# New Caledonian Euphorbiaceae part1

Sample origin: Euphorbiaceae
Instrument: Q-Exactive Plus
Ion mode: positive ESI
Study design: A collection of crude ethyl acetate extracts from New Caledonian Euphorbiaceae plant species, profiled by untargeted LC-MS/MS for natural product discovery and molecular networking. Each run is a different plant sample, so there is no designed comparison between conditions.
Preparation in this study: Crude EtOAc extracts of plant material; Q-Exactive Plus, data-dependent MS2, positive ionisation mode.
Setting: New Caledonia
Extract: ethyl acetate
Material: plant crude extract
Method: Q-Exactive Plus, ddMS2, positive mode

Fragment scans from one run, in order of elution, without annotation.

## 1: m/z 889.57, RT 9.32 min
* 532.2437 Th, 999
* 531.2404 Th, 559
* 560.2383 Th, 540
* 516.2487 Th, 353
* 504.2488 Th, 325
* 592.2648 Th, 306
* 533.2465 Th, 300
* 550.2542 Th, 274
* 559.2348 Th, 273
* 486.2402 Th, 251
* 515.2449 Th, 237
* 503.2448 Th, 209
* 549.2491 Th, 198
* 485.2341 Th, 177

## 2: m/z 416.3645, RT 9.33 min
* 151.0756 Th, 999
* 191.1070 Th, 232
* 150.0678 Th, 207
* 177.0913 Th, 148
* 152.0803 Th, 91
* 416.3661 Th, 66
* 205.1228 Th, 59
* 57.0707 Th, 35
* 64.0445 Th, 31
* 71.0862 Th, 29
* 192.1103 Th, 28
* 164.0835 Th, 27
* 178.0948 Th, 24
* 163.0754 Th, 21

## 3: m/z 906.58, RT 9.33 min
* 539.2599 Th, 999
* 567.2553 Th, 774
* 538.2558 Th, 654
* 540.2645 Th, 620
* 504.2487 Th, 474
* 505.2517 Th, 413
* 627.2804 Th, 392
* 566.2495 Th, 390
* 522.2590 Th, 269
* 523.2621 Th, 268
* 568.2606 Th, 267
* 503.2443 Th, 255
* 628.2858 Th, 221
* 537.2510 Th, 182

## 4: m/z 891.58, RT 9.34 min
* 533.2457 Th, 999
* 534.2487 Th, 699
* 532.2422 Th, 685
* 561.2405 Th, 500
* 562.2435 Th, 394
* 517.2506 Th, 369
* 505.2509 Th, 364
* 504.2480 Th, 303
* 551.2551 Th, 289
* 560.2371 Th, 289
* 516.2480 Th, 288
* 593.2667 Th, 286
* 594.2695 Th, 249
* 518.2549 Th, 225

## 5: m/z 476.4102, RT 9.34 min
* 461.1951 Th, 999
* 462.2008 Th, 398
* 167.0701 Th, 235
* 447.1791 Th, 233
* 449.2344 Th, 226
* 448.2201 Th, 212
* 421.2383 Th, 173
* 420.2285 Th, 167
* 433.2043 Th, 152
* 405.2060 Th, 79
* 71.0860 Th, 54
* 83.0859 Th, 39
* 193.0865 Th, 34
* 57.0705 Th, 33

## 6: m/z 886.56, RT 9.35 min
* 531.2396 Th, 999
* 559.2342 Th, 536
* 503.2446 Th, 362
* 515.2447 Th, 333
* 591.2604 Th, 328
* 549.2499 Th, 254
* 485.2340 Th, 234
* 609.2707 Th, 131
* 521.2599 Th, 113
* 475.2103 Th, 103
* 541.2236 Th, 85
* 548.2411 Th, 84
* 547.2335 Th, 81
* 459.2172 Th, 75

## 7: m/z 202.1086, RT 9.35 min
* 161.0822 Th, 999
* 120.0559 Th, 156
* 202.1092 Th, 116
* 93.0452 Th, 60
* 179.0925 Th, 52
* 79.0297 Th, 46
* 162.0861 Th, 38
* 121.0635 Th, 36
* 119.0603 Th, 34
* 68.0500 Th, 25
* 134.0713 Th, 25
* 95.0607 Th, 13

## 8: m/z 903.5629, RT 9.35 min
* 538.2576 Th, 999
* 565.2454 Th, 790
* 503.2451 Th, 735
* 537.2506 Th, 714
* 521.2560 Th, 370
* 547.2350 Th, 245
* 566.2495 Th, 237
* 504.2495 Th, 176
* 539.2628 Th, 160
* 607.2556 Th, 160
* 493.2665 Th, 129
* 519.2397 Th, 128
* 465.2287 Th, 114
* 491.2025 Th, 109

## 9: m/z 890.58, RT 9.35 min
* 532.2429 Th, 999
* 533.2460 Th, 951
* 561.2407 Th, 538
* 560.2377 Th, 513
* 516.2476 Th, 390
* 504.2478 Th, 358
* 531.2400 Th, 335
* 517.2513 Th, 334
* 593.2665 Th, 327
* 550.2529 Th, 298
* 486.2384 Th, 294
* 505.2518 Th, 281
* 592.2637 Th, 278
* 551.2571 Th, 261

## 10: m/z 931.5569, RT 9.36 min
* 547.2349 Th, 999
* 503.2473 Th, 407
* 575.2292 Th, 399
* 607.2560 Th, 363
* 501.2308 Th, 267
* 531.2403 Th, 254
* 635.2505 Th, 246
* 548.2383 Th, 210
* 557.2217 Th, 159
* 519.2426 Th, 158
* 565.2476 Th, 138
* 529.2261 Th, 131
* 537.2529 Th, 130
* 475.2048 Th, 108

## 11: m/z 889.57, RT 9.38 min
* 532.2429 Th, 999
* 531.2397 Th, 572
* 560.2377 Th, 501
* 516.2481 Th, 341
* 504.2480 Th, 293
* 533.2462 Th, 288
* 592.2640 Th, 288
* 559.2341 Th, 274
* 550.2533 Th, 268
* 503.2443 Th, 222
* 515.2440 Th, 218
* 486.2406 Th, 209
* 549.2480 Th, 201
* 561.2412 Th, 174

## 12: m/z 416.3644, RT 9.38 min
* 151.0755 Th, 999
* 191.1068 Th, 237
* 150.0677 Th, 210
* 177.0911 Th, 111
* 152.0817 Th, 85
* 416.3659 Th, 68
* 205.1223 Th, 46
* 401.1786 Th, 33
* 164.0835 Th, 30
* 192.1097 Th, 24
* 57.0700 Th, 19
* 178.0943 Th, 19
* 165.0912 Th, 16
* 83.0855 Th, 16

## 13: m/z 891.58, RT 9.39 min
* 533.2458 Th, 999
* 534.2488 Th, 690
* 532.2430 Th, 673
* 561.2404 Th, 501
* 562.2437 Th, 385
* 517.2512 Th, 350
* 505.2513 Th, 337
* 593.2665 Th, 316
* 560.2372 Th, 293
* 504.2478 Th, 293
* 516.2469 Th, 281
* 551.2556 Th, 264
* 594.2695 Th, 256
* 487.2429 Th, 254

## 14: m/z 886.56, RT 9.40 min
* 531.2391 Th, 999
* 559.2338 Th, 540
* 503.2441 Th, 408
* 591.2599 Th, 339
* 515.2443 Th, 323
* 549.2496 Th, 260
* 485.2336 Th, 221
* 547.2333 Th, 157
* 609.2703 Th, 131
* 521.2596 Th, 115
* 475.2101 Th, 107
* 548.2404 Th, 102
* 541.2231 Th, 85
* 459.2162 Th, 69

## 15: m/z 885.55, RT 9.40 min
* 547.2341 Th, 999
* 503.2443 Th, 783
* 607.2552 Th, 311
* 579.2603 Th, 300
* 501.2286 Th, 208
* 549.2496 Th, 155
* 475.2100 Th, 128
* 548.2412 Th, 128
* 534.2261 Th, 122
* 521.2611 Th, 96
* 491.2037 Th, 93
* 502.2378 Th, 83
* 519.2404 Th, 63
* 477.2204 Th, 56

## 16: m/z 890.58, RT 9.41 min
* 532.2423 Th, 999
* 533.2455 Th, 986
* 561.2403 Th, 561
* 560.2372 Th, 500
* 516.2469 Th, 391
* 531.2388 Th, 387
* 504.2472 Th, 383
* 517.2504 Th, 349
* 505.2513 Th, 314
* 593.2664 Th, 312
* 486.2379 Th, 292
* 550.2520 Th, 292
* 592.2631 Th, 290
* 551.2567 Th, 283

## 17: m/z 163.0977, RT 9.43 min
* 122.0715 Th, 999
* 163.0977 Th, 984
* 54.0345 Th, 891
* 136.0869 Th, 668
* 81.0452 Th, 611
* 95.0607 Th, 129
* 121.0642 Th, 104
* 80.0374 Th, 87
* 140.0818 Th, 61
* 121.0762 Th, 58
* 97.0765 Th, 51
* 123.0804 Th, 51
* 107.0858 Th, 29
* 68.0501 Th, 29

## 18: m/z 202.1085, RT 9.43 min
* 161.0821 Th, 999
* 120.0558 Th, 155
* 202.1086 Th, 117
* 93.0451 Th, 69
* 179.0929 Th, 61
* 79.0295 Th, 46
* 162.0859 Th, 45
* 121.0638 Th, 40
* 119.0605 Th, 37
* 134.0714 Th, 36
* 68.0500 Th, 24
* 175.0980 Th, 23
* 95.0609 Th, 14
* 107.0608 Th, 13

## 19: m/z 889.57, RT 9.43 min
* 532.2424 Th, 999
* 531.2394 Th, 567
* 560.2371 Th, 511
* 516.2478 Th, 332
* 592.2631 Th, 326
* 504.2479 Th, 310
* 550.2529 Th, 282
* 559.2338 Th, 280
* 533.2455 Th, 267
* 515.2432 Th, 239
* 486.2401 Th, 236
* 503.2435 Th, 234
* 549.2475 Th, 203
* 561.2407 Th, 171

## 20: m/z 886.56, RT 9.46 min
* 531.2391 Th, 999
* 559.2336 Th, 549
* 503.2442 Th, 392
* 515.2440 Th, 333
* 591.2599 Th, 332
* 549.2495 Th, 254
* 485.2335 Th, 239
* 609.2701 Th, 130
* 547.2336 Th, 115
* 521.2596 Th, 111
* 475.2106 Th, 109
* 548.2403 Th, 98
* 541.2232 Th, 84
* 459.2168 Th, 75

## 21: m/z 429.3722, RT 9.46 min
* 165.0909 Th, 999
* 57.0699 Th, 176
* 163.1116 Th, 158
* 71.0854 Th, 151
* 205.1222 Th, 144
* 191.1066 Th, 142
* 177.0909 Th, 120
* 149.0960 Th, 106
* 415.1926 Th, 81
* 95.0860 Th, 78
* 64.0132 Th, 74
* 175.1116 Th, 67
* 85.1015 Th, 61
* 164.0832 Th, 57

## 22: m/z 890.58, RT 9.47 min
* 532.2437 Th, 999
* 533.2467 Th, 949
* 561.2416 Th, 544
* 560.2384 Th, 497
* 504.2489 Th, 370
* 516.2484 Th, 356
* 531.2404 Th, 349
* 550.2538 Th, 300
* 593.2679 Th, 297
* 505.2524 Th, 294
* 592.2647 Th, 293
* 517.2520 Th, 290
* 551.2577 Th, 270
* 486.2399 Th, 262

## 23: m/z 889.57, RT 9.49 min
* 532.2427 Th, 999
* 531.2397 Th, 580
* 560.2378 Th, 507
* 504.2484 Th, 342
* 516.2483 Th, 332
* 592.2639 Th, 316
* 533.2459 Th, 306
* 559.2344 Th, 289
* 550.2538 Th, 243
* 486.2401 Th, 240
* 503.2441 Th, 225
* 515.2441 Th, 222
* 549.2488 Th, 193
* 485.2340 Th, 167

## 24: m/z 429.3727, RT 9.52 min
* 165.0909 Th, 999
* 57.0706 Th, 226
* 163.1116 Th, 200
* 71.0861 Th, 151
* 205.1220 Th, 143
* 191.1064 Th, 142
* 177.0909 Th, 122
* 149.0960 Th, 116
* 85.1016 Th, 93
* 95.0858 Th, 70
* 175.1116 Th, 66
* 219.1379 Th, 58
* 81.0703 Th, 53
* 69.0705 Th, 51

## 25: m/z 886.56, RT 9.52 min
* 531.2389 Th, 999
* 559.2335 Th, 505
* 503.2440 Th, 352
* 591.2596 Th, 322
* 515.2439 Th, 309
* 549.2492 Th, 249
* 485.2333 Th, 216
* 609.2700 Th, 129
* 547.2331 Th, 110
* 475.2106 Th, 109
* 521.2595 Th, 109
* 548.2402 Th, 92
* 541.2230 Th, 85
* 459.2163 Th, 68

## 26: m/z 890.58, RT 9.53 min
* 533.2456 Th, 999
* 532.2426 Th, 996
* 561.2404 Th, 550
* 560.2368 Th, 533
* 516.2472 Th, 399
* 504.2483 Th, 340
* 593.2666 Th, 340
* 531.2395 Th, 337
* 517.2505 Th, 335
* 505.2510 Th, 332
* 486.2380 Th, 298
* 550.2523 Th, 291
* 551.2567 Th, 290
* 592.2634 Th, 276

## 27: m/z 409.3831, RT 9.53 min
* 81.0704 Th, 999
* 95.0859 Th, 899
* 137.1325 Th, 736
* 83.0861 Th, 641
* 109.1015 Th, 435
* 69.0705 Th, 339
* 123.1170 Th, 273
* 121.1014 Th, 235
* 107.0858 Th, 230
* 135.1169 Th, 201
* 149.1323 Th, 181
* 57.0706 Th, 171
* 55.0549 Th, 145
* 97.1016 Th, 143

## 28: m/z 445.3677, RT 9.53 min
* 151.0753 Th, 999
* 179.0702 Th, 900
* 181.0859 Th, 410
* 57.0706 Th, 406
* 95.0859 Th, 380
* 69.0706 Th, 378
* 71.0862 Th, 321
* 81.0704 Th, 304
* 83.0860 Th, 280
* 139.0752 Th, 280
* 109.1012 Th, 259
* 97.1018 Th, 245
* 165.0913 Th, 235
* 177.0915 Th, 230

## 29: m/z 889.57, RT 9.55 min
* 532.2413 Th, 999
* 531.2379 Th, 558
* 560.2360 Th, 503
* 516.2461 Th, 329
* 592.2621 Th, 323
* 504.2475 Th, 306
* 533.2448 Th, 283
* 559.2333 Th, 254
* 486.2386 Th, 253
* 550.2520 Th, 247
* 503.2419 Th, 238
* 515.2430 Th, 209
* 549.2467 Th, 180
* 485.2321 Th, 170

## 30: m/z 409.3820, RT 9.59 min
* 95.0857 Th, 999
* 137.1322 Th, 888
* 81.0702 Th, 628
* 109.1012 Th, 355
* 123.1166 Th, 295
* 135.1166 Th, 229
* 121.1011 Th, 218
* 107.0856 Th, 183
* 149.1320 Th, 170
* 63.9636 Th, 163
* 161.1319 Th, 126
* 69.0702 Th, 123
* 163.1480 Th, 111
* 83.0857 Th, 106

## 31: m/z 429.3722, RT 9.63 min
* 165.0909 Th, 999
* 57.0705 Th, 177
* 163.1116 Th, 148
* 177.0907 Th, 146
* 205.1222 Th, 141
* 71.0861 Th, 134
* 191.1062 Th, 117
* 149.0959 Th, 109
* 85.1016 Th, 88
* 164.0832 Th, 60
* 63.9999 Th, 60
* 175.1113 Th, 57
* 81.0703 Th, 56
* 95.0858 Th, 53

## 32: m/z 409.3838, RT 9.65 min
* 95.0858 Th, 999
* 137.1324 Th, 841
* 81.0703 Th, 678
* 109.1013 Th, 434
* 123.1169 Th, 298
* 121.1012 Th, 260
* 135.1167 Th, 234
* 149.1323 Th, 210
* 107.0857 Th, 201
* 69.0704 Th, 160
* 63.9698 Th, 123
* 119.0855 Th, 112
* 133.1012 Th, 111
* 147.1168 Th, 106

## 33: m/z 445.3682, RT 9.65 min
* 69.0705 Th, 999
* 139.0753 Th, 890
* 57.0706 Th, 763
* 83.0860 Th, 691
* 137.0597 Th, 586
* 71.0861 Th, 569
* 97.1014 Th, 481
* 95.0859 Th, 470
* 81.0703 Th, 410
* 151.0752 Th, 335
* 165.0908 Th, 310
* 85.1015 Th, 272
* 107.0857 Th, 263
* 109.1012 Th, 257

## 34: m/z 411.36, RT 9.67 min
* 81.0703 Th, 999
* 411.3620 Th, 883
* 95.0858 Th, 761
* 137.1325 Th, 367
* 109.1013 Th, 345
* 69.0704 Th, 267
* 135.1170 Th, 211
* 107.0857 Th, 205
* 123.1169 Th, 202
* 138.1357 Th, 196
* 121.1016 Th, 189
* 96.0892 Th, 185
* 57.0705 Th, 172
* 149.1322 Th, 170

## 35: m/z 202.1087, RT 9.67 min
* 161.0821 Th, 999
* 202.1086 Th, 149
* 120.0558 Th, 147
* 93.0453 Th, 58
* 179.0931 Th, 57
* 79.0297 Th, 56
* 121.0637 Th, 41
* 134.0715 Th, 40
* 162.0871 Th, 38
* 175.0980 Th, 32
* 119.0606 Th, 31
* 95.0607 Th, 28
* 145.1011 Th, 28
* 107.0606 Th, 14

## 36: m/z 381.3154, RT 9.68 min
* 163.1116 Th, 999
* 381.3140 Th, 559
* 109.1016 Th, 471
* 95.0859 Th, 468
* 189.1279 Th, 409
* 161.0964 Th, 359
* 81.0703 Th, 335
* 175.1116 Th, 306
* 123.1171 Th, 294
* 69.0704 Th, 246
* 137.1325 Th, 240
* 163.1483 Th, 222
* 121.1011 Th, 187
* 107.0859 Th, 170

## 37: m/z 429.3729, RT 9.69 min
* 165.0908 Th, 999
* 57.0705 Th, 172
* 163.1115 Th, 161
* 71.0860 Th, 135
* 205.1220 Th, 127
* 191.1064 Th, 116
* 177.0908 Th, 115
* 149.0960 Th, 105
* 164.0830 Th, 92
* 85.1016 Th, 78
* 95.0857 Th, 64
* 63.9988 Th, 56
* 81.0703 Th, 55
* 219.1372 Th, 48

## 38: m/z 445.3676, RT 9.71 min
* 69.0704 Th, 999
* 139.0753 Th, 830
* 57.0705 Th, 790
* 83.0859 Th, 644
* 71.0861 Th, 550
* 95.0858 Th, 495
* 165.0902 Th, 468
* 81.0704 Th, 460
* 137.0592 Th, 453
* 97.1015 Th, 440
* 151.0751 Th, 348
* 111.1170 Th, 324
* 109.1017 Th, 306
* 93.0701 Th, 277

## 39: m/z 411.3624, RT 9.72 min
* 83.0860 Th, 999
* 411.3619 Th, 917
* 81.0703 Th, 663
* 97.0651 Th, 428
* 69.0704 Th, 382
* 109.0650 Th, 352
* 55.0549 Th, 256
* 57.0706 Th, 205
* 95.0858 Th, 185
* 71.0861 Th, 163
* 97.1015 Th, 123
* 109.1015 Th, 100
* 157.1010 Th, 98
* 107.0493 Th, 95

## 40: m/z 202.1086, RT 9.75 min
* 161.0820 Th, 999
* 120.0557 Th, 154
* 202.1090 Th, 105
* 79.0295 Th, 60
* 179.0923 Th, 48
* 93.0450 Th, 47
* 134.0714 Th, 47
* 162.0868 Th, 42
* 121.0636 Th, 40
* 145.1012 Th, 32
* 119.0605 Th, 32
* 175.0977 Th, 26
* 95.0606 Th, 14
* 68.0500 Th, 14

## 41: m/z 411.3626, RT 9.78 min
* 411.3624 Th, 999
* 81.0704 Th, 723
* 83.0860 Th, 175
* 95.0860 Th, 175
* 107.0495 Th, 143
* 69.0706 Th, 132
* 157.1011 Th, 115
* 109.1016 Th, 105
* 57.0706 Th, 95
* 71.0862 Th, 88
* 135.1167 Th, 72
* 107.0859 Th, 72
* 97.1017 Th, 62
* 93.0702 Th, 61

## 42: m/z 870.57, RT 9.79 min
* 533.2556 Th, 999
* 593.2766 Th, 927
* 592.2687 Th, 347
* 459.2180 Th, 165
* 519.2394 Th, 87
* 460.2250 Th, 70
* 531.2404 Th, 63
* 532.2462 Th, 43
* 492.2532 Th, 43
* 461.2329 Th, 36
* 505.2199 Th, 27
* 577.2459 Th, 27
* 560.2405 Th, 26
* 591.2605 Th, 26

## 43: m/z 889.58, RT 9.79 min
* 532.2424 Th, 999
* 550.2532 Th, 994
* 504.2477 Th, 823
* 610.2739 Th, 811
* 549.2481 Th, 680
* 592.2634 Th, 632
* 531.2395 Th, 583
* 560.2373 Th, 576
* 503.2435 Th, 563
* 609.2698 Th, 444
* 551.2587 Th, 441
* 522.2630 Th, 402
* 516.2479 Th, 376
* 476.2144 Th, 355

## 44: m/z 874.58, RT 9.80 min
* 594.2781 Th, 999
* 595.2817 Th, 940
* 534.2581 Th, 919
* 535.2612 Th, 864
* 593.2733 Th, 401
* 533.2546 Th, 322
* 596.2847 Th, 240
* 536.2643 Th, 177
* 460.2218 Th, 130
* 461.2264 Th, 121
* 462.2331 Th, 80
* 592.2668 Th, 57
* 459.2176 Th, 54
* 520.2398 Th, 49

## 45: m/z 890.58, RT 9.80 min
* 550.2527 Th, 999
* 551.2569 Th, 877
* 532.2426 Th, 874
* 533.2460 Th, 843
* 611.2766 Th, 748
* 504.2480 Th, 734
* 610.2734 Th, 688
* 505.2521 Th, 676
* 561.2402 Th, 555
* 593.2667 Th, 538
* 560.2372 Th, 514
* 592.2633 Th, 472
* 549.2479 Th, 369
* 503.2421 Th, 350

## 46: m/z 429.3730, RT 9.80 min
* 165.0911 Th, 999
* 57.0706 Th, 171
* 163.1117 Th, 149
* 205.1225 Th, 134
* 71.0861 Th, 134
* 177.0911 Th, 125
* 191.1068 Th, 119
* 164.0833 Th, 103
* 149.0961 Th, 99
* 85.1017 Th, 63
* 81.0704 Th, 59
* 95.0860 Th, 58
* 166.0945 Th, 54
* 175.1119 Th, 52

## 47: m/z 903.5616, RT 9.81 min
* 519.2408 Th, 999
* 565.2440 Th, 849
* 537.2529 Th, 572
* 547.2336 Th, 519
* 531.2400 Th, 504
* 533.2582 Th, 469
* 592.2703 Th, 460
* 503.2487 Th, 389
* 520.2485 Th, 386
* 459.2178 Th, 381
* 566.2498 Th, 363
* 491.1989 Th, 345
* 591.2600 Th, 323
* 607.2577 Th, 303

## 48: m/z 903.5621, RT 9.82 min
* 519.2405 Th, 999
* 592.2681 Th, 875
* 533.2580 Th, 779
* 520.2448 Th, 775
* 531.2395 Th, 763
* 565.2437 Th, 744
* 537.2515 Th, 611
* 566.2488 Th, 588
* 459.2193 Th, 545
* 460.2235 Th, 526
* 532.2465 Th, 519
* 547.2333 Th, 492
* 593.2700 Th, 491
* 538.2563 Th, 416

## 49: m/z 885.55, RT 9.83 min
* 547.2343 Th, 999
* 503.2454 Th, 600
* 607.2554 Th, 344
* 549.2501 Th, 239
* 579.2620 Th, 210
* 501.2302 Th, 173
* 548.2404 Th, 161
* 475.2094 Th, 145
* 608.2630 Th, 130
* 521.2607 Th, 100
* 534.2264 Th, 95
* 519.2428 Th, 88
* 535.2251 Th, 64
* 546.2266 Th, 62

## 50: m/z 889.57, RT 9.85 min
* 550.2534 Th, 999
* 532.2428 Th, 953
* 610.2740 Th, 830
* 504.2484 Th, 731
* 549.2484 Th, 634
* 592.2637 Th, 583
* 560.2379 Th, 566
* 503.2438 Th, 537
* 531.2396 Th, 526
* 551.2579 Th, 442
* 609.2696 Th, 426
* 522.2629 Th, 389
* 516.2476 Th, 345
* 611.2770 Th, 302

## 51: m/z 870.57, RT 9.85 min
* 533.2551 Th, 999
* 593.2761 Th, 898
* 592.2682 Th, 353
* 459.2179 Th, 187
* 519.2390 Th, 103
* 460.2244 Th, 79
* 531.2397 Th, 78
* 532.2458 Th, 50
* 492.2523 Th, 44
* 461.2325 Th, 36
* 591.2597 Th, 36
* 577.2448 Th, 33
* 520.2439 Th, 30
* 505.2192 Th, 27

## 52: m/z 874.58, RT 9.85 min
* 594.2783 Th, 999
* 595.2820 Th, 951
* 534.2581 Th, 852
* 535.2614 Th, 820
* 593.2737 Th, 411
* 533.2547 Th, 290
* 596.2847 Th, 237
* 536.2642 Th, 177
* 461.2268 Th, 139
* 460.2219 Th, 137
* 462.2329 Th, 79
* 592.2679 Th, 60
* 520.2421 Th, 54
* 521.2458 Th, 53

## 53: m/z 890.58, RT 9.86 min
* 551.2573 Th, 999
* 550.2527 Th, 979
* 533.2462 Th, 877
* 532.2426 Th, 861
* 611.2773 Th, 816
* 504.2480 Th, 809
* 610.2737 Th, 693
* 505.2516 Th, 682
* 593.2666 Th, 595
* 560.2374 Th, 538
* 592.2642 Th, 518
* 561.2408 Th, 517
* 549.2484 Th, 450
* 522.2636 Th, 393

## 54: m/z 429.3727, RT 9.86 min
* 165.0911 Th, 999
* 163.1117 Th, 174
* 57.0706 Th, 172
* 71.0862 Th, 150
* 177.0910 Th, 130
* 205.1223 Th, 121
* 191.1066 Th, 121
* 149.0962 Th, 102
* 85.1017 Th, 82
* 415.1490 Th, 71
* 95.0859 Th, 70
* 219.1383 Th, 64
* 81.0704 Th, 60
* 164.0830 Th, 55

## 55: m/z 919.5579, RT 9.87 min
* 608.2631 Th, 999
* 607.2552 Th, 717
* 549.2516 Th, 691
* 547.2350 Th, 605
* 535.2345 Th, 538
* 475.2126 Th, 412
* 548.2420 Th, 311
* 579.2636 Th, 306
* 581.2406 Th, 293
* 641.2596 Th, 233
* 503.2403 Th, 216
* 536.2402 Th, 198
* 519.2333 Th, 192
* 609.2665 Th, 190

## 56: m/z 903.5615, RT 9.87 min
* 519.2411 Th, 999
* 531.2405 Th, 923
* 565.2440 Th, 859
* 592.2693 Th, 802
* 533.2578 Th, 641
* 537.2537 Th, 632
* 459.2182 Th, 514
* 520.2451 Th, 489
* 591.2614 Th, 452
* 597.2719 Th, 426
* 547.2362 Th, 409
* 625.2656 Th, 373
* 503.2517 Th, 361
* 566.2484 Th, 350

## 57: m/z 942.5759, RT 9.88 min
* 533.2578 Th, 999
* 531.2408 Th, 991
* 592.2679 Th, 985
* 519.2419 Th, 913
* 608.2632 Th, 859
* 547.2355 Th, 763
* 459.2189 Th, 717
* 579.2211 Th, 699
* 535.2342 Th, 539
* 591.2608 Th, 537
* 607.2549 Th, 456
* 460.2244 Th, 441
* 475.2101 Th, 420
* 549.2515 Th, 376

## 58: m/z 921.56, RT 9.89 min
* 608.2594 Th, 999
* 609.2664 Th, 928
* 549.2472 Th, 721
* 550.2535 Th, 687
* 548.2399 Th, 594
* 536.2375 Th, 497
* 476.2154 Th, 478
* 547.2350 Th, 338
* 607.2555 Th, 329
* 535.2347 Th, 315
* 580.2678 Th, 312
* 610.2686 Th, 288
* 477.2249 Th, 285
* 475.2119 Th, 277

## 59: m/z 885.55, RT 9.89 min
* 547.2343 Th, 999
* 503.2455 Th, 617
* 607.2556 Th, 384
* 549.2504 Th, 253
* 579.2617 Th, 211
* 548.2402 Th, 197
* 501.2300 Th, 190
* 608.2629 Th, 169
* 475.2093 Th, 156
* 521.2604 Th, 107
* 534.2252 Th, 95
* 519.2414 Th, 94
* 535.2264 Th, 86
* 575.2302 Th, 70

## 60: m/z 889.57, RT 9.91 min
* 550.2534 Th, 999
* 532.2429 Th, 999
* 504.2480 Th, 887
* 610.2743 Th, 857
* 549.2488 Th, 660
* 592.2636 Th, 629
* 560.2377 Th, 619
* 531.2395 Th, 565
* 503.2439 Th, 524
* 609.2703 Th, 466
* 551.2584 Th, 448
* 522.2628 Th, 435
* 516.2484 Th, 352
* 559.2335 Th, 329

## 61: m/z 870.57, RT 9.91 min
* 533.2553 Th, 999
* 593.2763 Th, 946
* 592.2685 Th, 361
* 459.2179 Th, 187
* 519.2390 Th, 110
* 531.2401 Th, 87
* 460.2244 Th, 83
* 532.2455 Th, 49
* 492.2528 Th, 44
* 461.2332 Th, 38
* 591.2601 Th, 36
* 505.2205 Th, 33
* 520.2446 Th, 32
* 577.2447 Th, 28

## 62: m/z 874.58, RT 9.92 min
* 594.2781 Th, 999
* 595.2821 Th, 949
* 535.2614 Th, 870
* 534.2581 Th, 852
* 593.2735 Th, 419
* 533.2546 Th, 313
* 596.2845 Th, 245
* 536.2642 Th, 173
* 461.2271 Th, 128
* 460.2221 Th, 122
* 462.2328 Th, 80
* 521.2473 Th, 62
* 592.2678 Th, 47
* 459.2170 Th, 47

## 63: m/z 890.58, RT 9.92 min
* 550.2524 Th, 999
* 551.2571 Th, 939
* 532.2427 Th, 820
* 533.2459 Th, 819
* 504.2478 Th, 778
* 611.2771 Th, 726
* 610.2735 Th, 706
* 505.2522 Th, 624
* 593.2667 Th, 581
* 560.2376 Th, 530
* 561.2407 Th, 489
* 592.2637 Th, 486
* 549.2480 Th, 401
* 503.2431 Th, 367

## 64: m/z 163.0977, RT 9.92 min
* 122.0715 Th, 999
* 54.0346 Th, 900
* 163.0978 Th, 894
* 136.0869 Th, 617
* 81.0453 Th, 601
* 95.0608 Th, 139
* 80.0374 Th, 92
* 121.0642 Th, 90
* 97.0766 Th, 57
* 121.0762 Th, 56
* 135.1044 Th, 45
* 123.0791 Th, 42
* 140.0817 Th, 39
* 113.9641 Th, 35

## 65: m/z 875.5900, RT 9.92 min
* 595.2813 Th, 999
* 535.2613 Th, 865
* 596.2846 Th, 713
* 594.2774 Th, 573
* 536.2641 Th, 566
* 534.2581 Th, 564
* 593.2729 Th, 170
* 533.2546 Th, 127
* 597.2921 Th, 122
* 461.2256 Th, 122
* 462.2316 Th, 107
* 460.2229 Th, 93
* 537.2686 Th, 79
* 463.2368 Th, 51

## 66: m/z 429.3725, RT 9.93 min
* 165.0910 Th, 999
* 163.1119 Th, 182
* 57.0706 Th, 175
* 177.0911 Th, 154
* 71.0861 Th, 151
* 191.1066 Th, 134
* 415.1494 Th, 124
* 205.1220 Th, 121
* 149.0961 Th, 113
* 85.1017 Th, 89
* 164.0832 Th, 85
* 95.0860 Th, 69
* 175.1120 Th, 67
* 219.1380 Th, 58

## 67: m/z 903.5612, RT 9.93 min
* 519.2409 Th, 999
* 565.2442 Th, 913
* 592.2686 Th, 747
* 531.2417 Th, 647
* 537.2556 Th, 511
* 533.2596 Th, 501
* 591.2593 Th, 488
* 520.2455 Th, 468
* 547.2332 Th, 411
* 597.2713 Th, 393
* 459.2167 Th, 374
* 625.2650 Th, 369
* 503.2509 Th, 340
* 566.2466 Th, 293

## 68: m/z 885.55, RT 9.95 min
* 547.2343 Th, 999
* 503.2456 Th, 567
* 607.2553 Th, 347
* 549.2501 Th, 230
* 548.2397 Th, 205
* 579.2614 Th, 196
* 501.2296 Th, 179
* 608.2623 Th, 147
* 475.2074 Th, 111
* 521.2603 Th, 108
* 534.2256 Th, 93
* 519.2431 Th, 87
* 535.2361 Th, 69
* 575.2292 Th, 67

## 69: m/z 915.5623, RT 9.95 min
* 549.2499 Th, 999
* 577.2448 Th, 961
* 609.2704 Th, 762
* 531.2394 Th, 482
* 608.2631 Th, 338
* 637.2656 Th, 332
* 591.2600 Th, 290
* 578.2480 Th, 198
* 535.2333 Th, 182
* 550.2527 Th, 175
* 475.2101 Th, 158
* 610.2745 Th, 136
* 548.2417 Th, 133
* 532.2446 Th, 117

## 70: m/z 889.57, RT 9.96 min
* 532.2427 Th, 999
* 550.2534 Th, 996
* 610.2737 Th, 821
* 504.2481 Th, 784
* 549.2485 Th, 703
* 560.2380 Th, 610
* 592.2635 Th, 599
* 503.2439 Th, 557
* 531.2397 Th, 537
* 609.2698 Th, 449
* 551.2584 Th, 439
* 522.2630 Th, 395
* 516.2485 Th, 377
* 559.2334 Th, 317

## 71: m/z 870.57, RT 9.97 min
* 533.2552 Th, 999
* 593.2762 Th, 940
* 592.2684 Th, 325
* 459.2180 Th, 162
* 519.2390 Th, 94
* 460.2247 Th, 76
* 531.2399 Th, 70
* 532.2455 Th, 47
* 492.2528 Th, 39
* 461.2328 Th, 36
* 505.2204 Th, 29
* 591.2603 Th, 28
* 577.2462 Th, 26
* 560.2404 Th, 25

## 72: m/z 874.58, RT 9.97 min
* 594.2782 Th, 999
* 595.2818 Th, 957
* 534.2581 Th, 879
* 535.2612 Th, 816
* 593.2736 Th, 424
* 533.2545 Th, 315
* 596.2849 Th, 220
* 536.2645 Th, 155
* 461.2260 Th, 152
* 460.2219 Th, 134
* 462.2331 Th, 68
* 592.2688 Th, 55
* 521.2455 Th, 51
* 520.2405 Th, 49

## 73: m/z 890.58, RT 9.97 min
* 551.2570 Th, 999
* 550.2524 Th, 969
* 532.2426 Th, 910
* 533.2457 Th, 901
* 504.2477 Th, 872
* 611.2767 Th, 831
* 505.2517 Th, 759
* 610.2734 Th, 703
* 593.2665 Th, 629
* 561.2405 Th, 545
* 560.2375 Th, 538
* 592.2634 Th, 508
* 549.2469 Th, 473
* 522.2627 Th, 421

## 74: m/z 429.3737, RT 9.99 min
* 165.0913 Th, 999
* 57.0707 Th, 166
* 163.1121 Th, 143
* 71.0862 Th, 128
* 177.0912 Th, 128
* 191.1070 Th, 125
* 205.1228 Th, 116
* 149.0963 Th, 107
* 85.1018 Th, 73
* 164.0835 Th, 72
* 81.0705 Th, 65
* 95.0861 Th, 62
* 175.1121 Th, 61
* 219.1383 Th, 54

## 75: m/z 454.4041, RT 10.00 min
* 454.4043 Th, 999
* 83.0860 Th, 488
* 69.0705 Th, 147
* 60.0451 Th, 145
* 81.0704 Th, 111
* 55.0549 Th, 83
* 57.0706 Th, 69
* 70.0657 Th, 58
* 97.1015 Th, 55
* 318.7917 Th, 54
* 336.8024 Th, 48
* 64.0085 Th, 47
* 71.0862 Th, 42
* 308.8076 Th, 40

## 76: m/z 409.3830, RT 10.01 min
* 95.0859 Th, 999
* 109.1014 Th, 668
* 137.1325 Th, 628
* 81.0703 Th, 537
* 123.1169 Th, 388
* 121.1012 Th, 320
* 149.1324 Th, 293
* 107.0858 Th, 281
* 135.1167 Th, 260
* 69.0705 Th, 237
* 231.2108 Th, 174
* 163.1481 Th, 153
* 83.0860 Th, 149
* 147.1166 Th, 148

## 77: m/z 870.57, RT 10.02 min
* 533.2544 Th, 999
* 593.2754 Th, 959
* 592.2675 Th, 342
* 459.2172 Th, 166
* 519.2384 Th, 86
* 460.2241 Th, 70
* 531.2390 Th, 61
* 532.2452 Th, 48
* 492.2519 Th, 39
* 461.2322 Th, 33
* 505.2194 Th, 29
* 591.2589 Th, 28
* 577.2440 Th, 27
* 520.2441 Th, 26

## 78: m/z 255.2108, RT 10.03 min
* 255.2107 Th, 999
* 173.1325 Th, 432
* 159.1168 Th, 419
* 147.1169 Th, 400
* 145.1013 Th, 193
* 133.1012 Th, 130
* 95.0860 Th, 120
* 161.1324 Th, 117
* 109.1014 Th, 113
* 199.1483 Th, 105
* 81.0705 Th, 98
* 107.0859 Th, 92
* 105.0702 Th, 81
* 121.1014 Th, 70

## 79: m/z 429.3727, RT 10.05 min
* 165.0907 Th, 999
* 57.0705 Th, 162
* 205.1221 Th, 146
* 71.0860 Th, 135
* 163.1114 Th, 127
* 191.1063 Th, 120
* 177.0907 Th, 105
* 164.0828 Th, 103
* 149.0959 Th, 97
* 83.0859 Th, 75
* 85.1015 Th, 64
* 95.0858 Th, 59
* 166.0941 Th, 59
* 219.1374 Th, 54

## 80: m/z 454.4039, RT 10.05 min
* 454.4041 Th, 999
* 83.0859 Th, 479
* 69.0704 Th, 138
* 60.0450 Th, 128
* 318.7920 Th, 122
* 81.0703 Th, 105
* 336.8025 Th, 98
* 308.8069 Th, 96
* 55.0549 Th, 80
* 70.0658 Th, 70
* 97.1015 Th, 60
* 57.0706 Th, 58
* 436.3929 Th, 39
* 325.8093 Th, 31

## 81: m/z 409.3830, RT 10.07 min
* 95.0858 Th, 999
* 109.1013 Th, 688
* 137.1323 Th, 688
* 81.0703 Th, 542
* 123.1169 Th, 392
* 121.1012 Th, 361
* 149.1322 Th, 311
* 135.1167 Th, 233
* 107.0856 Th, 230
* 69.0704 Th, 175
* 147.1168 Th, 164
* 163.1480 Th, 158
* 203.1794 Th, 156
* 83.0859 Th, 150

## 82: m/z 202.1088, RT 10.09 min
* 161.0821 Th, 999
* 120.0558 Th, 163
* 202.1089 Th, 149
* 93.0452 Th, 50
* 162.0880 Th, 50
* 79.0295 Th, 48
* 179.0929 Th, 43
* 95.0606 Th, 33
* 145.1012 Th, 30
* 121.0633 Th, 29
* 134.0712 Th, 28
* 159.1164 Th, 26
* 119.0605 Th, 26
* 175.0976 Th, 24

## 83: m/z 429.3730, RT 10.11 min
* 165.0909 Th, 999
* 57.0705 Th, 175
* 163.1114 Th, 140
* 205.1222 Th, 129
* 71.0861 Th, 127
* 177.0908 Th, 127
* 191.1062 Th, 111
* 149.0960 Th, 109
* 164.0831 Th, 104
* 95.0858 Th, 94
* 85.1015 Th, 73
* 166.0941 Th, 64
* 109.1013 Th, 53
* 219.1382 Th, 52

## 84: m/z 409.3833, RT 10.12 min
* 95.0859 Th, 999
* 109.1013 Th, 653
* 137.1324 Th, 619
* 81.0704 Th, 561
* 123.1170 Th, 389
* 121.1016 Th, 331
* 107.0858 Th, 264
* 149.1322 Th, 261
* 135.1169 Th, 222
* 69.0705 Th, 208
* 203.1800 Th, 182
* 133.1010 Th, 150
* 231.2106 Th, 144
* 93.0703 Th, 138

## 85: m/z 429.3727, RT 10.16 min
* 165.0909 Th, 999
* 57.0706 Th, 148
* 163.1117 Th, 148
* 177.0908 Th, 115
* 71.0861 Th, 113
* 191.1064 Th, 110
* 164.0829 Th, 110
* 205.1221 Th, 107
* 149.0960 Th, 94
* 85.1016 Th, 73
* 95.0859 Th, 57
* 166.0940 Th, 57
* 175.1117 Th, 56
* 69.0705 Th, 50

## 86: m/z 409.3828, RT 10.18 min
* 95.0858 Th, 999
* 109.1013 Th, 800
* 81.0703 Th, 547
* 137.1323 Th, 503
* 123.1170 Th, 432
* 121.1012 Th, 323
* 149.1325 Th, 322
* 135.1165 Th, 255
* 107.0858 Th, 228
* 63.9965 Th, 224
* 69.0704 Th, 208
* 161.1323 Th, 174
* 133.1007 Th, 162
* 163.1478 Th, 150

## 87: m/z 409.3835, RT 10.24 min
* 95.0859 Th, 999
* 109.1014 Th, 728
* 81.0704 Th, 536
* 137.1324 Th, 531
* 123.1169 Th, 450
* 149.1324 Th, 344
* 121.1013 Th, 334
* 135.1168 Th, 280
* 107.0858 Th, 253
* 163.1481 Th, 241
* 69.0705 Th, 232
* 177.1637 Th, 188
* 161.1324 Th, 186
* 231.2106 Th, 184

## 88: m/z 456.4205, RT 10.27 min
* 456.4206 Th, 999
* 81.0704 Th, 198
* 60.0451 Th, 111
* 95.0860 Th, 57
* 107.0859 Th, 47
* 93.0702 Th, 44
* 70.0658 Th, 40
* 109.1013 Th, 37
* 135.1170 Th, 37
* 438.4097 Th, 35
* 121.1014 Th, 34
* 69.0706 Th, 34
* 161.1326 Th, 32
* 397.3820 Th, 32

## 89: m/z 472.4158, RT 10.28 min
* 454.4052 Th, 999
* 472.4145 Th, 934
* 455.4087 Th, 218
* 81.0704 Th, 214
* 58.0296 Th, 160
* 95.0860 Th, 153
* 159.1172 Th, 128
* 395.3669 Th, 115
* 147.1171 Th, 99
* 71.0862 Th, 97
* 161.1331 Th, 82
* 135.1168 Th, 78
* 57.0707 Th, 78
* 109.1016 Th, 76

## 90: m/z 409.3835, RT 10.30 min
* 95.0858 Th, 999
* 109.1014 Th, 623
* 137.1324 Th, 601
* 81.0703 Th, 505
* 123.1169 Th, 341
* 121.1012 Th, 320
* 149.1323 Th, 304
* 135.1167 Th, 277
* 107.0857 Th, 235
* 231.2102 Th, 196
* 163.1479 Th, 189
* 69.0704 Th, 186
* 133.1010 Th, 160
* 111.1169 Th, 147

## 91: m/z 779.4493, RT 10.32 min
* 371.0732 Th, 999
* 325.0676 Th, 181
* 372.0768 Th, 74
* 353.0621 Th, 25
* 81.0703 Th, 21
* 294.0480 Th, 20
* 95.0857 Th, 16
* 107.0858 Th, 14
* 109.1013 Th, 14
* 326.0703 Th, 13
* 383.2036 Th, 13
* 327.0840 Th, 12
* 121.1013 Th, 12
